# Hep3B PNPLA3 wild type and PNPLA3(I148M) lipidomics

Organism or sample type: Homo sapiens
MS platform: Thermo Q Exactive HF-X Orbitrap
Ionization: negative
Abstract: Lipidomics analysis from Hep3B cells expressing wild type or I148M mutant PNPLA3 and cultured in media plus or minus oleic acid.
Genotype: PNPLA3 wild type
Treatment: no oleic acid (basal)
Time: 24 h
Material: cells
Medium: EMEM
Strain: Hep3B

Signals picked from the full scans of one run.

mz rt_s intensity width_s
588.898 53 7.8e4 8
218.103 53 7.6e4 11
294.953 53 4.8e4 5
378.918 53 4.6e4 103
497.334 53 4.6e4 5
646.857 53 4.3e4 7
656.885 53 3.8e4 9
248.902 54 1.2e5 11
239.092 55 4.8e4 8
227.092 55 4.0e4 8
351.124 56 5.8e4 5
238.072 56 4.6e4 5
447.134 57 2.3e5 7
227.071 57 2.1e5 7
922.481 57 1.3e5 9
222.878 57 8.4e4 10
219.878 57 6.0e4 9
220.877 57 5.7e4 10
216.879 57 5.5e4 9
305.082 57 5.3e4 5
262.075 57 5.1e4 11
218.878 57 3.8e4 7
304.109 57 3.8e4 5
305.118 58 2.6e5 8
271.061 58 1.6e5 7
411.160 58 1.4e5 9
211.097 58 1.1e5 6
543.073 58 1.1e5 8
517.202 58 6.6e4 8
333.113 58 6.1e4 9
242.176 59 2.7e5 8
473.182 59 4.0e4 8
285.077 60 6.6e4 8
215.129 60 3.6e4 20
295.155 62 1.2e5 9
419.111 62 4.3e4 8
329.233 62 4.1e4 10
255.066 64 1.1e5 9
353.233 64 3.9e4 11
423.164 65 9.7e4 8
226.801 65 3.9e4 18
212.881 67 1.4e5 13
224.803 67 6.0e4 16
221.154 67 5.4e4 10
401.179 67 4.2e4 7
293.176 68 3.7e5 10
210.884 68 2.0e5 13
236.105 68 7.7e4 9
235.170 69 4.2e4 9
407.169 69 3.7e4 9
297.153 70 2.2e5 6
239.129 71 3.0e5 8
906.486 71 4.7e4 6
236.142 71 4.1e4 8
242.082 72 1.3e5 8
499.172 73 3.7e4 9
387.287 74 1.8e5 9
308.075 75 6.8e4 8
421.227 80 6.9e4 8
293.140 80 5.3e4 10
353.200 80 2.3e5 7
388.156 81 1.8e5 12
397.227 84 1.2e5 8
502.149 85 8.4e4 12
315.254 87 3.6e4 23
325.184 90 3.2e5 15
233.154 91 5.2e4 10
586.315 92 3.8e4 8
619.289 94 1.0e5 5
389.270 94 7.4e4 11
498.263 94 6.5e4 7
481.257 94 4.5e4 8
415.318 97 5.7e4 8
353.200 98 3.5e5 6
421.227 98 8.1e4 6
221.154 98 4.3e4 9
397.227 102 2.2e5 7
512.299 104 3.4e5 10
452.279 104 5.6e4 7
437.291 104 2.1e5 12
441.253 104 1.1e5 6
339.200 105 1.6e5 24
424.247 105 7.5e4 7
485.279 105 6.4e4 7
293.179 106 3.4e5 7
612.331 106 8.1e4 12
524.278 108 3.4e5 7
250.145 111 1.1e5 10
588.331 112 1.6e5 12
450.263 113 1.9e5 9
478.294 113 5.0e4 11
564.331 115 9.4e4 18
552.273 116 8.2e4 7
476.278 117 6.7e4 8
526.294 121 3.9e4 8
571.289 122 4.1e4 5
528.273 123 6.0e4 7
483.273 124 1.6e5 7
526.315 125 1.8e5 9
438.262 126 4.6e4 7
